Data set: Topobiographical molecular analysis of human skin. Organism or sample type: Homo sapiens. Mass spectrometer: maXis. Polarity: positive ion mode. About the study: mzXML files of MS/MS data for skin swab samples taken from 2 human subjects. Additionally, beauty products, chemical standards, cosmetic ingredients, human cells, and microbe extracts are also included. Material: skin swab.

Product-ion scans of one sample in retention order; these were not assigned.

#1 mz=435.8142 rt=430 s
| m/z | rel. int. |
|---|---|
| 109.099 | 346 |
| 188.102 | 259 |
| 193.189 | 250 |
| 277.091 | 307 |
| 286.240 | 288 |
| 308.136 | 384 |
| 318.193 | 403 |
| 329.192 | 471 |
| 354.146 | 528 |
| 383.325 | 355 |
| 425.322 | 451 |
| 427.297 | 999 |
| 427.791 | 394 |
| 434.302 | 336 |

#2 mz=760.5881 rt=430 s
| m/z | rel. int. |
|---|---|
| 133.085 | 54 |
| 197.226 | 19 |
| 221.138 | 25 |
| 285.277 | 23 |
| 311.292 | 53 |
| 329.308 | 16 |
| 373.331 | 17 |
| 547.321 | 17 |
| 743.549 | 133 |
| 744.551 | 58 |
| 752.995 | 19 |
| 753.497 | 34 |
| 755.478 | 16 |
| 760.578 | 999 |

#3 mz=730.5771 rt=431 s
| m/z | rel. int. |
|---|---|
| 121.101 | 80 |
| 133.082 | 150 |
| 173.154 | 166 |
| 177.113 | 88 |
| 221.132 | 84 |
| 231.198 | 176 |
| 247.189 | 78 |
| 283.260 | 244 |
| 289.238 | 78 |
| 311.294 | 450 |
| 312.300 | 68 |
| 713.542 | 217 |
| 723.121 | 68 |
| 730.567 | 999 |

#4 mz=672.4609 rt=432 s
| m/z | rel. int. |
|---|---|
| 133.084 | 185 |
| 177.111 | 79 |
| 221.136 | 42 |
| 243.123 | 46 |
| 283.262 | 999 |
| 284.265 | 227 |
| 311.293 | 378 |
| 312.299 | 86 |
| 371.231 | 52 |
| 463.248 | 48 |
| 663.944 | 60 |
| 669.447 | 81 |
| 669.769 | 51 |
| 670.751 | 46 |

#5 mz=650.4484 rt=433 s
| m/z | rel. int. |
|---|---|
| 133.084 | 97 |
| 177.109 | 49 |
| 283.262 | 999 |
| 284.264 | 208 |
| 311.292 | 231 |
| 641.740 | 58 |
| 641.925 | 127 |
| 642.079 | 52 |
| 642.421 | 63 |
| 642.735 | 80 |
| 647.414 | 84 |
| 647.747 | 150 |
| 648.083 | 63 |
| 650.439 | 880 |

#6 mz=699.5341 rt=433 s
| m/z | rel. int. |
|---|---|
| 133.084 | 999 |
| 177.110 | 484 |
| 197.226 | 198 |
| 221.135 | 303 |
| 269.248 | 290 |
| 283.262 | 344 |
| 286.280 | 160 |
| 311.292 | 627 |
| 312.295 | 235 |
| 329.306 | 239 |
| 696.474 | 228 |
| 696.959 | 170 |
| 697.476 | 242 |
| 699.530 | 481 |

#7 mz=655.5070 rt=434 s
| m/z | rel. int. |
|---|---|
| 133.085 | 640 |
| 177.112 | 563 |
| 221.137 | 239 |
| 283.262 | 999 |
| 285.276 | 389 |
| 311.294 | 678 |
| 329.309 | 274 |
| 415.253 | 224 |
| 459.279 | 264 |
| 644.906 | 162 |
| 652.919 | 573 |
| 653.416 | 536 |
| 653.919 | 209 |
| 655.498 | 463 |

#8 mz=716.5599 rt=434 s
| m/z | rel. int. |
|---|---|
| 131.069 | 82 |
| 133.085 | 227 |
| 177.110 | 100 |
| 265.163 | 86 |
| 311.294 | 440 |
| 312.296 | 120 |
| 503.304 | 70 |
| 545.655 | 73 |
| 699.529 | 244 |
| 700.525 | 120 |
| 708.784 | 84 |
| 708.967 | 70 |
| 709.471 | 84 |
| 716.550 | 999 |

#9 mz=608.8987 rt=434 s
| m/z | rel. int. |
|---|---|
| 133.084 | 44 |
| 177.113 | 23 |
| 283.262 | 999 |
| 284.265 | 192 |
| 285.269 | 67 |
| 597.897 | 66 |
| 598.403 | 39 |
| 600.380 | 33 |
| 600.882 | 28 |
| 605.747 | 23 |
| 606.411 | 374 |
| 606.915 | 496 |
| 608.892 | 452 |

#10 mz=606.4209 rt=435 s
| m/z | rel. int. |
|---|---|
| 133.086 | 53 |
| 177.110 | 23 |
| 221.137 | 24 |
| 283.262 | 999 |
| 284.265 | 168 |
| 311.290 | 69 |
| 597.900 | 118 |
| 598.041 | 37 |
| 598.402 | 118 |
| 598.896 | 37 |
| 600.373 | 47 |
| 600.881 | 23 |
| 603.727 | 35 |
| 606.413 | 914 |

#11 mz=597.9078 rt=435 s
| m/z | rel. int. |
|---|---|
| 133.083 | 99 |
| 283.262 | 999 |
| 284.264 | 310 |
| 285.258 | 52 |
| 305.159 | 45 |
| 311.293 | 329 |
| 312.296 | 121 |
| 415.250 | 50 |
| 590.388 | 43 |
| 590.718 | 57 |
| 592.384 | 39 |
| 595.365 | 140 |
| 595.860 | 95 |
| 596.055 | 43 |

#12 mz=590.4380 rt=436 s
| m/z | rel. int. |
|---|---|
| 133.085 | 79 |
| 252.128 | 59 |
| 283.261 | 745 |
| 284.265 | 259 |
| 285.268 | 80 |
| 311.291 | 142 |
| 312.293 | 50 |
| 371.239 | 70 |
| 578.359 | 63 |
| 578.866 | 64 |
| 586.875 | 71 |
| 587.376 | 101 |
| 587.877 | 67 |
| 590.432 | 999 |

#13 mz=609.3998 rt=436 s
| m/z | rel. int. |
|---|---|
| 133.084 | 143 |
| 283.261 | 999 |
| 284.265 | 220 |
| 285.267 | 84 |
| 311.294 | 117 |
| 312.296 | 68 |
| 597.898 | 85 |
| 598.406 | 80 |
| 599.915 | 56 |
| 600.873 | 52 |
| 606.412 | 435 |
| 606.913 | 346 |
| 607.411 | 217 |
| 609.392 | 363 |

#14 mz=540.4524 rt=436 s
| m/z | rel. int. |
|---|---|
| 133.086 | 117 |
| 177.111 | 160 |
| 221.139 | 106 |
| 239.146 | 53 |
| 283.261 | 580 |
| 284.266 | 110 |
| 285.277 | 88 |
| 327.199 | 217 |
| 328.207 | 62 |
| 329.303 | 100 |
| 523.420 | 999 |
| 524.422 | 332 |
| 534.333 | 52 |
| 540.447 | 677 |

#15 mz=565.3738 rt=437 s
| m/z | rel. int. |
|---|---|
| 133.084 | 52 |
| 283.262 | 999 |
| 284.265 | 245 |
| 285.270 | 30 |
| 553.874 | 122 |
| 554.373 | 111 |
| 554.879 | 55 |
| 556.350 | 112 |
| 556.850 | 81 |
| 557.357 | 36 |
| 562.387 | 252 |
| 562.888 | 326 |
| 563.387 | 215 |
| 565.365 | 370 |

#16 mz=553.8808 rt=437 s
| m/z | rel. int. |
|---|---|
| 127.145 | 38 |
| 133.087 | 45 |
| 243.116 | 38 |
| 283.262 | 999 |
| 284.265 | 214 |
| 285.268 | 36 |
| 311.293 | 122 |
| 312.297 | 39 |
| 413.289 | 45 |
| 542.329 | 41 |
| 545.859 | 27 |
| 550.838 | 53 |
| 551.333 | 84 |
| 551.838 | 43 |

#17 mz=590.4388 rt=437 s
| m/z | rel. int. |
|---|---|
| 133.084 | 155 |
| 175.094 | 90 |
| 177.111 | 123 |
| 193.105 | 52 |
| 221.138 | 78 |
| 283.179 | 57 |
| 283.260 | 999 |
| 284.264 | 314 |
| 311.292 | 322 |
| 312.297 | 81 |
| 415.250 | 54 |
| 587.388 | 89 |
| 588.890 | 254 |
| 590.431 | 435 |

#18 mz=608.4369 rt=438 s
| m/z | rel. int. |
|---|---|
| 133.083 | 25 |
| 177.112 | 39 |
| 283.262 | 999 |
| 284.266 | 145 |
| 285.268 | 28 |
| 311.292 | 122 |
| 312.298 | 38 |
| 599.911 | 65 |
| 600.418 | 63 |
| 600.918 | 27 |
| 605.404 | 38 |
| 606.413 | 32 |
| 606.912 | 41 |
| 608.429 | 619 |

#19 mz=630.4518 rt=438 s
| m/z | rel. int. |
|---|---|
| 111.045 | 114 |
| 133.084 | 188 |
| 283.262 | 825 |
| 284.267 | 270 |
| 311.292 | 999 |
| 312.297 | 285 |
| 622.435 | 134 |
| 625.415 | 226 |
| 625.750 | 154 |
| 627.060 | 312 |
| 627.392 | 136 |
| 627.732 | 169 |
| 628.412 | 270 |
| 628.497 | 216 |

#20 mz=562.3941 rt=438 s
| m/z | rel. int. |
|---|---|
| 133.085 | 47 |
| 283.262 | 851 |
| 284.265 | 202 |
| 311.293 | 54 |
| 553.873 | 244 |
| 554.373 | 192 |
| 554.877 | 48 |
| 555.891 | 44 |
| 556.354 | 92 |
| 556.854 | 83 |
| 557.357 | 31 |
| 559.370 | 28 |
| 560.664 | 33 |
| 562.386 | 999 |

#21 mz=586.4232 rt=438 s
| m/z | rel. int. |
|---|---|
| 133.084 | 129 |
| 283.263 | 876 |
| 284.267 | 177 |
| 311.292 | 139 |
| 312.294 | 40 |
| 577.905 | 142 |
| 578.404 | 71 |
| 580.380 | 53 |
| 580.879 | 41 |
| 583.371 | 34 |
| 584.401 | 93 |
| 584.471 | 164 |
| 584.902 | 34 |
| 586.416 | 999 |

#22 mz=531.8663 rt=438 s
| m/z | rel. int. |
|---|---|
| 131.072 | 34 |
| 133.085 | 58 |
| 283.262 | 999 |
| 284.265 | 282 |
| 285.267 | 23 |
| 311.297 | 20 |
| 415.340 | 33 |
| 448.262 | 21 |
| 523.340 | 21 |
| 528.828 | 21 |
| 529.327 | 25 |
| 529.798 | 27 |

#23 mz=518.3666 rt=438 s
| m/z | rel. int. |
|---|---|
| 99.044 | 28 |
| 111.042 | 25 |
| 133.085 | 41 |
| 283.262 | 999 |
| 284.264 | 221 |
| 501.330 | 28 |
| 509.848 | 331 |
| 510.351 | 171 |
| 510.850 | 79 |
| 512.324 | 214 |
| 512.826 | 138 |
| 513.329 | 45 |
| 515.260 | 38 |
| 518.360 | 375 |

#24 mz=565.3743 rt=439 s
| m/z | rel. int. |
|---|---|
| 133.086 | 40 |
| 283.262 | 999 |
| 284.266 | 219 |
| 285.267 | 37 |
| 311.297 | 38 |
| 553.878 | 45 |
| 555.888 | 139 |
| 556.390 | 73 |
| 558.366 | 63 |
| 558.865 | 44 |
| 562.386 | 90 |
| 562.890 | 77 |
| 563.388 | 64 |
| 565.367 | 72 |

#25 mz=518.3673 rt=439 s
| m/z | rel. int. |
|---|---|
| 133.086 | 45 |
| 283.262 | 999 |
| 284.265 | 209 |
| 285.270 | 36 |
| 509.848 | 338 |
| 510.351 | 210 |
| 510.849 | 101 |
| 511.351 | 21 |
| 512.324 | 287 |
| 512.826 | 91 |
| 513.327 | 33 |
| 515.259 | 21 |
| 518.360 | 649 |

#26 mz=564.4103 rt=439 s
| m/z | rel. int. |
|---|---|
| 133.085 | 74 |
| 239.236 | 22 |
| 283.262 | 999 |
| 284.265 | 192 |
| 285.267 | 26 |
| 311.292 | 34 |
| 555.891 | 133 |
| 556.388 | 98 |
| 556.893 | 31 |
| 558.367 | 46 |
| 558.867 | 68 |
| 559.357 | 41 |
| 562.391 | 40 |
| 564.402 | 781 |

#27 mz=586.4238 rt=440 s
| m/z | rel. int. |
|---|---|
| 133.086 | 82 |
| 177.111 | 76 |
| 283.262 | 999 |
| 284.264 | 280 |
| 311.294 | 365 |
| 312.293 | 90 |
| 313.295 | 56 |
| 577.905 | 164 |
| 578.404 | 58 |
| 583.377 | 73 |
| 583.705 | 76 |
| 584.391 | 90 |
| 584.475 | 83 |
| 584.890 | 93 |

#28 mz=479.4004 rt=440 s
| m/z | rel. int. |
|---|---|
| 111.045 | 83 |
| 125.062 | 54 |
| 133.085 | 252 |
| 144.079 | 70 |
| 155.069 | 51 |
| 175.092 | 59 |
| 177.110 | 126 |
| 239.149 | 54 |
| 239.236 | 86 |
| 261.130 | 66 |
| 283.173 | 193 |
| 283.262 | 999 |
| 284.265 | 292 |
| 435.367 | 161 |

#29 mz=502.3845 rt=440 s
| m/z | rel. int. |
|---|---|
| 125.055 | 60 |
| 133.084 | 150 |
| 155.072 | 75 |
| 177.111 | 74 |
| 219.121 | 79 |
| 230.116 | 48 |
| 239.238 | 92 |
| 241.129 | 40 |
| 283.262 | 999 |
| 284.265 | 260 |
| 287.148 | 51 |
| 305.157 | 61 |
| 331.165 | 61 |
| 502.378 | 376 |

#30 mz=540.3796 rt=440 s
| m/z | rel. int. |
|---|---|
| 124.077 | 38 |
| 133.085 | 90 |
| 276.161 | 45 |
| 283.262 | 999 |
| 284.264 | 174 |
| 311.292 | 47 |
| 312.297 | 46 |
| 523.417 | 41 |
| 531.859 | 51 |
| 533.877 | 297 |
| 534.327 | 49 |
| 534.374 | 245 |
| 534.875 | 66 |
| 540.374 | 154 |

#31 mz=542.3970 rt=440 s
| m/z | rel. int. |
|---|---|
| 133.085 | 58 |
| 283.262 | 999 |
| 284.265 | 200 |
| 285.266 | 28 |
| 311.293 | 31 |
| 533.875 | 271 |
| 534.377 | 152 |
| 534.880 | 57 |
| 535.382 | 23 |
| 536.353 | 86 |
| 536.854 | 55 |
| 540.375 | 22 |
| 540.447 | 62 |
| 542.389 | 876 |

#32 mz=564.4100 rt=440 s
| m/z | rel. int. |
|---|---|
| 133.083 | 56 |
| 177.113 | 32 |
| 283.262 | 999 |
| 284.265 | 196 |
| 285.266 | 43 |
| 311.294 | 35 |
| 555.889 | 201 |
| 556.393 | 183 |
| 556.893 | 49 |
| 558.364 | 50 |
| 558.879 | 41 |
| 559.364 | 32 |
| 562.385 | 47 |
| 564.403 | 843 |

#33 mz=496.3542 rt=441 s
| m/z | rel. int. |
|---|---|
| 133.086 | 58 |
| 283.262 | 999 |
| 284.265 | 220 |
| 413.321 | 136 |
| 414.323 | 100 |
| 479.392 | 115 |
| 487.834 | 277 |
| 488.335 | 185 |
| 488.835 | 107 |
| 489.343 | 43 |
| 490.312 | 249 |
| 490.814 | 115 |
| 491.315 | 51 |
| 496.347 | 316 |

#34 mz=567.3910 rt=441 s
| m/z | rel. int. |
|---|---|
| 133.085 | 68 |
| 221.141 | 39 |
| 283.261 | 999 |
| 284.267 | 265 |
| 311.292 | 175 |
| 377.214 | 53 |
| 555.891 | 71 |
| 556.395 | 168 |
| 556.902 | 52 |
| 558.368 | 74 |
| 558.858 | 41 |
| 564.402 | 410 |
| 564.903 | 276 |
| 565.404 | 209 |

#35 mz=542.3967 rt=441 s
| m/z | rel. int. |
|---|---|
| 133.086 | 44 |
| 283.263 | 999 |
| 284.265 | 176 |
| 311.291 | 47 |
| 533.876 | 235 |
| 534.377 | 146 |
| 534.877 | 61 |
| 536.355 | 85 |
| 536.850 | 30 |
| 537.358 | 28 |
| 540.376 | 28 |
| 540.449 | 21 |
| 542.389 | 733 |

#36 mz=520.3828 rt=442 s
| m/z | rel. int. |
|---|---|
| 133.085 | 49 |
| 283.262 | 999 |
| 284.266 | 213 |
| 285.270 | 26 |
| 511.862 | 357 |
| 512.364 | 178 |
| 512.865 | 69 |
| 513.368 | 30 |
| 514.340 | 112 |
| 514.844 | 64 |
| 520.375 | 535 |

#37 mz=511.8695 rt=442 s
| m/z | rel. int. |
|---|---|
| 133.084 | 28 |
| 283.262 | 999 |
| 284.265 | 155 |
| 285.268 | 58 |
| 329.232 | 20 |
| 370.777 | 22 |
| 511.864 | 180 |

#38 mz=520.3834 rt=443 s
| m/z | rel. int. |
|---|---|
| 133.085 | 20 |
| 283.262 | 999 |
| 284.265 | 144 |
| 285.265 | 21 |
| 511.862 | 294 |
| 512.365 | 154 |
| 512.864 | 50 |
| 513.362 | 21 |
| 514.341 | 110 |
| 514.845 | 63 |
| 520.376 | 462 |

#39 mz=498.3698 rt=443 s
| m/z | rel. int. |
|---|---|
| 133.085 | 29 |
| 177.111 | 21 |
| 276.154 | 24 |
| 283.262 | 999 |
| 284.266 | 189 |
| 285.266 | 30 |
| 489.850 | 250 |
| 490.350 | 202 |
| 490.849 | 58 |
| 492.327 | 211 |
| 492.828 | 89 |
| 498.364 | 311 |

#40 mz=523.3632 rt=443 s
| m/z | rel. int. |
|---|---|
| 133.084 | 49 |
| 283.262 | 999 |
| 284.266 | 312 |
| 285.268 | 28 |
| 511.864 | 133 |
| 512.364 | 146 |
| 512.867 | 97 |
| 514.342 | 151 |
| 514.841 | 112 |
| 515.341 | 68 |
| 520.377 | 279 |
| 520.879 | 231 |
| 521.378 | 110 |
| 523.356 | 350 |

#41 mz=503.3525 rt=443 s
| m/z | rel. int. |
|---|---|
| 133.084 | 39 |
| 177.110 | 45 |
| 210.114 | 38 |
| 283.262 | 999 |
| 284.265 | 248 |
| 377.209 | 44 |
| 492.325 | 330 |
| 492.829 | 181 |
| 493.328 | 55 |
| 493.828 | 36 |
| 500.308 | 43 |
| 500.840 | 722 |
| 501.343 | 386 |
| 501.843 | 231 |

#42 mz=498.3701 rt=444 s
| m/z | rel. int. |
|---|---|
| 133.085 | 34 |
| 283.262 | 999 |
| 284.265 | 156 |
| 489.850 | 253 |
| 490.353 | 123 |
| 490.849 | 44 |
| 491.352 | 24 |
| 492.328 | 165 |
| 492.829 | 62 |
| 493.328 | 43 |
| 498.364 | 308 |

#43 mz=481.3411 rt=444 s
| m/z | rel. int. |
|---|---|
| 133.085 | 44 |
| 177.111 | 27 |
| 232.130 | 24 |
| 254.144 | 27 |
| 283.262 | 999 |
| 284.266 | 180 |
| 285.269 | 30 |
| 470.314 | 212 |
| 470.816 | 102 |
| 471.315 | 59 |
| 471.816 | 26 |
| 478.827 | 217 |
| 479.328 | 166 |
| 479.830 | 59 |

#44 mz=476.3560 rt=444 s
| m/z | rel. int. |
|---|---|
| 133.085 | 23 |
| 177.113 | 29 |
| 239.235 | 29 |
| 283.263 | 999 |
| 284.265 | 156 |
| 459.328 | 33 |
| 467.836 | 256 |
| 468.339 | 136 |
| 468.837 | 60 |
| 469.339 | 24 |
| 470.315 | 252 |
| 470.816 | 135 |
| 471.321 | 33 |
| 476.350 | 211 |

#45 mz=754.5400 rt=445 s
| m/z | rel. int. |
|---|---|
| 99.044 | 30 |
| 133.086 | 101 |
| 177.108 | 30 |
| 239.152 | 31 |
| 283.262 | 999 |
| 284.265 | 235 |
| 305.161 | 26 |
| 311.294 | 243 |
| 312.293 | 106 |
| 737.504 | 305 |
| 738.507 | 154 |
| 739.513 | 62 |
| 752.997 | 40 |
| 754.531 | 773 |

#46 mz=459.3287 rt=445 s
| m/z | rel. int. |
|---|---|
| 177.112 | 56 |
| 196.081 | 42 |
| 199.120 | 42 |
| 221.136 | 67 |
| 239.236 | 46 |
| 283.263 | 999 |
| 284.266 | 146 |
| 309.190 | 44 |
| 448.301 | 114 |
| 448.804 | 89 |
| 449.306 | 55 |
| 456.285 | 75 |
| 456.810 | 136 |
| 457.347 | 188 |

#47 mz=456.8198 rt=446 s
| m/z | rel. int. |
|---|---|
| 196.085 | 65 |
| 239.231 | 54 |
| 240.236 | 39 |
| 254.140 | 32 |
| 283.262 | 999 |
| 284.265 | 193 |
| 285.267 | 64 |
| 423.305 | 52 |
| 445.824 | 93 |
| 446.325 | 58 |
| 446.825 | 56 |
| 448.301 | 272 |
| 448.804 | 87 |
| 454.343 | 59 |

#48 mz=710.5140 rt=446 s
| m/z | rel. int. |
|---|---|
| 111.045 | 64 |
| 177.108 | 59 |
| 283.262 | 999 |
| 284.265 | 269 |
| 285.267 | 84 |
| 287.151 | 43 |
| 305.161 | 67 |
| 311.294 | 242 |
| 365.136 | 46 |
| 693.478 | 439 |
| 694.482 | 109 |
| 695.487 | 55 |
| 708.965 | 67 |
| 710.504 | 538 |

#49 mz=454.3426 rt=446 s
| m/z | rel. int. |
|---|---|
| 133.082 | 96 |
| 233.075 | 43 |
| 239.240 | 53 |
| 283.261 | 999 |
| 284.263 | 192 |
| 285.264 | 63 |
| 435.367 | 122 |
| 445.823 | 244 |
| 446.329 | 149 |
| 448.300 | 189 |
| 448.801 | 131 |
| 451.289 | 48 |
| 452.354 | 66 |
| 454.336 | 104 |

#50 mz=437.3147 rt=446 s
| m/z | rel. int. |
|---|---|
| 133.086 | 101 |
| 177.115 | 108 |
| 196.084 | 99 |
| 221.142 | 185 |
| 239.235 | 117 |
| 283.262 | 999 |
| 284.266 | 126 |
| 318.204 | 77 |
| 329.306 | 82 |
| 337.205 | 79 |
| 426.289 | 93 |
| 434.269 | 126 |
| 434.777 | 93 |
| 435.373 | 117 |

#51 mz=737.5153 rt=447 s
| m/z | rel. int. |
|---|---|
| 131.069 | 122 |
| 133.086 | 158 |
| 283.262 | 888 |
| 284.263 | 122 |
| 311.293 | 999 |
| 312.294 | 302 |
| 471.794 | 126 |
| 494.327 | 104 |
| 671.439 | 101 |
| 697.409 | 111 |
| 730.999 | 226 |
| 731.485 | 413 |
| 731.998 | 241 |
| 733.952 | 172 |

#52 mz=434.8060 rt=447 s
| m/z | rel. int. |
|---|---|
| 174.072 | 188 |
| 196.083 | 167 |
| 233.066 | 126 |
| 239.235 | 257 |
| 264.261 | 110 |
| 277.092 | 171 |
| 283.261 | 999 |
| 284.264 | 379 |
| 293.140 | 114 |
| 301.670 | 118 |
| 417.337 | 106 |
| 423.813 | 155 |
| 426.288 | 334 |
| 427.292 | 159 |

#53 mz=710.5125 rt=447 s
| m/z | rel. int. |
|---|---|
| 131.072 | 97 |
| 155.069 | 97 |
| 283.261 | 999 |
| 284.266 | 210 |
| 311.293 | 391 |
| 312.301 | 110 |
| 365.135 | 177 |
| 412.255 | 90 |
| 429.083 | 107 |
| 665.939 | 107 |
| 693.482 | 568 |
| 694.481 | 250 |
| 708.647 | 90 |
| 710.507 | 341 |

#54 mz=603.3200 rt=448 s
| m/z | rel. int. |
|---|---|
| 110.056 | 54 |
| 111.114 | 54 |
| 115.072 | 59 |
| 146.114 | 54 |
| 283.261 | 170 |
| 309.281 | 154 |
| 311.290 | 70 |
| 315.680 | 54 |
| 418.296 | 57 |
| 455.329 | 59 |
| 467.318 | 54 |
| 484.356 | 64 |
| 499.366 | 73 |
| 603.314 | 999 |

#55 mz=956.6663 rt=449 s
| m/z | rel. int. |
|---|---|
| 165.125 | 172 |
| 244.130 | 179 |
| 283.259 | 602 |
| 309.276 | 999 |
| 310.285 | 185 |
| 501.364 | 159 |
| 603.313 | 172 |
| 637.312 | 179 |
| 939.619 | 205 |
| 940.626 | 172 |
| 941.345 | 172 |
| 953.094 | 185 |
| 953.584 | 159 |
| 954.600 | 185 |

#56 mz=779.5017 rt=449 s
| m/z | rel. int. |
|---|---|
| 283.265 | 26 |
| 311.294 | 73 |
| 345.059 | 28 |
| 485.561 | 29 |
| 545.734 | 27 |
| 582.947 | 26 |
| 745.480 | 33 |
| 766.521 | 30 |
| 769.036 | 27 |
| 775.000 | 55 |
| 775.521 | 32 |
| 775.599 | 39 |
| 777.992 | 43 |
| 779.492 | 999 |

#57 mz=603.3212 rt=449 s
| m/z | rel. int. |
|---|---|
| 95.084 | 580 |
| 133.088 | 500 |
| 142.935 | 999 |
| 243.120 | 564 |
| 287.154 | 548 |
| 307.305 | 451 |
| 309.269 | 661 |
| 310.277 | 500 |
| 347.253 | 500 |
| 410.260 | 467 |
| 483.367 | 854 |
| 523.414 | 467 |
| 524.431 | 596 |
| 601.399 | 564 |

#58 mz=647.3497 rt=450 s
| m/z | rel. int. |
|---|---|
| 107.005 | 58 |
| 142.935 | 71 |
| 177.108 | 42 |
| 239.087 | 45 |
| 265.101 | 47 |
| 311.299 | 50 |
| 312.294 | 43 |
| 342.196 | 42 |
| 479.322 | 50 |
| 527.393 | 197 |
| 528.397 | 97 |
| 543.390 | 65 |
| 645.417 | 72 |
| 647.341 | 999 |

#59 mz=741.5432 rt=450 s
| m/z | rel. int. |
|---|---|
| 133.084 | 91 |
| 175.131 | 76 |
| 177.111 | 96 |
| 214.156 | 67 |
| 283.261 | 999 |
| 284.264 | 201 |
| 309.186 | 89 |
| 311.291 | 228 |
| 312.297 | 107 |
| 415.339 | 74 |
| 730.986 | 96 |
| 733.963 | 74 |
| 737.464 | 105 |
| 741.535 | 138 |

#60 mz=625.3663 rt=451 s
| m/z | rel. int. |
|---|---|
| 97.099 | 43 |
| 117.090 | 43 |
| 124.084 | 45 |
| 157.083 | 48 |
| 243.152 | 45 |
| 283.263 | 62 |
| 284.269 | 66 |
| 311.295 | 57 |
| 428.478 | 48 |
| 540.439 | 57 |
| 545.401 | 999 |
| 546.407 | 279 |
| 547.410 | 102 |
| 620.912 | 48 |
